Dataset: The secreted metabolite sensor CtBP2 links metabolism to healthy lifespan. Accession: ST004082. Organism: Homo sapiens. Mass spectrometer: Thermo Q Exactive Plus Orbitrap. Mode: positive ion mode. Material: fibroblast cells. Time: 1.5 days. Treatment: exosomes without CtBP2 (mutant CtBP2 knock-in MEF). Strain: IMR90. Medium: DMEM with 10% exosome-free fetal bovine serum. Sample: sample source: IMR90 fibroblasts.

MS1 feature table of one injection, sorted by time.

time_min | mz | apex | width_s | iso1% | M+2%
18.16 | 183.096 | 5.6e4 | 3 | - | -
18.16 | 88.112 | 4.4e4 | 91 | - | -
18.16 | 96.936 | 1.2e4 | 4 | - | -
18.17 | 377.147 | 5.9e4 | 3 | - | -
18.17 | 389.110 | 5.2e4 | 3 | - | -
18.17 | 363.149 | 4.6e4 | 8 | - | -
18.17 | 69.113 | 2.2e4 | 2 | - | -
18.17 | 221.115 | 1.8e4 | 4 | - | -
18.17 | 171.101 | 1.2e4 | 37 | - | -
18.18 | 228.144 | 1.3e5 | 4 | - | -
18.18 | 183.113 | 4.9e4 | 3 | - | -
18.18 | 214.128 | 4.0e4 | 4 | - | -
18.18 | 391.126 | 2.9e4 | 4 | - | -
18.18 | 288.074 | 2.2e4 | 3 | - | -
18.19 | 375.149 | 6.7e4 | 5 | - | -
18.19 | 483.164 | 5.6e4 | 7 | 56 | -
18.19 | 212.113 | 5.5e4 | 7 | - | -
18.19 | 210.097 | 2.5e4 | 5 | - | -
18.20 | 418.076 | 4.7e4 | 6 | - | -
18.20 | 301.586 | 3.2e4 | 5 | - | -
18.20 | 336.067 | 3.2e4 | 3 | - | -
18.20 | 265.175 | 3.0e4 | 4 | - | -
18.20 | 283.068 | 2.7e4 | 2 | - | -
18.20 | 439.228 | 2.7e4 | 3 | - | -
18.20 | 394.122 | 2.0e4 | 3 | - | -
18.20 | 201.112 | 2.0e4 | 3 | - | -
18.20 | 184.073 | 1.9e4 | 3 | - | -
18.20 | 115.039 | 1.8e4 | 3 | - | -
18.20 | 215.127 | 1.6e4 | 4 | - | -
18.20 | 389.151 | 1.5e4 | 4 | - | -
18.20 | 384.138 | 1.4e5 | 4 | 26 | -
18.20 | 293.099 | 1.0e5 | 5 | - | -
18.20 | 258.073 | 6.9e4 | 6 | 10 | -
18.20 | 74.096 | 6.5e4 | 53 | - | -
18.20 | 183.115 | 6.5e4 | 2 | - | -
18.20 | 667.086 | 6.2e4 | 5 | - | -
18.20 | 194.071 | 5.3e4 | 6 | - | -
18.20 | 389.122 | 4.5e4 | 6 | - | -
18.20 | 278.008 | 2.3e4 | 10 | - | -
18.20 | 364.160 | 2.1e4 | 2 | - | -
18.20 | 258.118 | 2.0e4 | 9 | - | -
18.20 | 300.087 | 2.0e4 | 3 | - | -
18.20 | 391.626 | 1.8e4 | 3 | - | -
18.20 | 477.184 | 1.8e4 | 3 | - | -
18.20 | 228.107 | 1.8e4 | 3 | - | -
18.20 | 147.062 | 1.7e4 | 3 | - | -
18.20 | 414.082 | 1.3e4 | 6 | - | -
18.20 | 461.210 | 1.3e4 | 3 | - | -
18.20 | 300.586 | 1.3e4 | 4 | - | -
18.20 | 330.138 | 1.2e4 | 3 | - | -
18.21 | 252.068 | 4.3e4 | 6 | - | -
18.21 | 231.026 | 1.7e4 | 5 | - | -
18.21 | 258.110 | 1.5e4 | 5 | - | -
18.21 | 220.112 | 1.4e4 | 3 | - | -
18.21 | 293.600 | 1.4e4 | 4 | - | -
18.22 | 351.187 | 2.8e4 | 5 | - | -
18.22 | 115.039 | 2.1e4 | 5 | - | -
18.22 | 395.086 | 1.7e4 | 3 | - | -
18.23 | 210.046 | 1.1e5 | 5 | 14 | -
18.23 | 73.065 | 5.2e4 | 76 | - | -
18.23 | 424.178 | 4.9e4 | 6 | 19 | -
18.23 | 251.061 | 3.9e4 | 5 | 11 | 15
18.23 | 419.084 | 2.8e4 | 11 | 11 | -
18.23 | 119.019 | 1.7e4 | 3 | - | -
18.23 | 113.060 | 1.7e4 | 9 | - | -
18.24 | 202.059 | 5.0e4 | 6 | - | -
18.24 | 267.038 | 2.2e4 | 9 | - | -
18.24 | 201.112 | 1.4e4 | 3 | - | -
18.25 | 137.059 | 3.6e4 | 6 | - | -
18.25 | 157.086 | 1.6e4 | 6 | - | -
18.26 | 282.003 | 1.3e4 | 8 | - | -
18.27 | 283.011 | 9.5e4 | 10 | - | -
18.27 | 69.113 | 2.8e4 | 5 | - | -
18.27 | 253.049 | 1.6e4 | 9 | - | -
18.27 | 285.011 | 1.4e4 | 10 | - | -
18.27 | 118.086 | 1.2e5 | 9 | - | -
18.27 | 61.028 | 3.8e4 | 5 | - | -
18.31 | 150.969 | 1.2e5 | 14 | 3 | -
18.31 | 164.984 | 3.6e4 | 7 | - | -
18.32 | 132.958 | 1.8e4 | 12 | - | -
18.32 | 137.029 | 1.4e4 | 13 | - | -
18.33 | 659.985 | 8.5e4 | 11 | 12 | 9
18.36 | 101.023 | 6.1e4 | 7 | 5 | -
18.36 | 119.034 | 1.9e4 | 8 | - | -
18.36 | 141.091 | 1.4e4 | 14 | - | -
18.37 | 168.979 | 2.8e4 | 15 | - | -
18.37 | 181.987 | 2.7e4 | 15 | - | -
18.39 | 167.013 | 2.7e4 | 17 | - | -
18.41 | 129.054 | 4.1e4 | 6 | - | -
18.42 | 84.960 | 2.3e4 | 17 | - | -
18.44 | 141.091 | 1.4e4 | 3 | - | -
18.49 | 644.010 | 1.7e4 | 18 | - | -
18.49 | 169.086 | 1.3e4 | 24 | - | -
18.52 | 127.039 | 1.3e4 | 9 | - | -
18.52 | 132.065 | 1.4e5 | 3 | - | -
18.52 | 129.054 | 2.7e4 | 4 | - | -
18.53 | 163.060 | 2.6e4 | 10 | - | -
18.53 | 128.995 | 2.2e4 | 8 | - | -
18.54 | 109.049 | 1.5e4 | 11 | - | -
18.56 | 108.065 | 2.4e4 | 11 | - | -
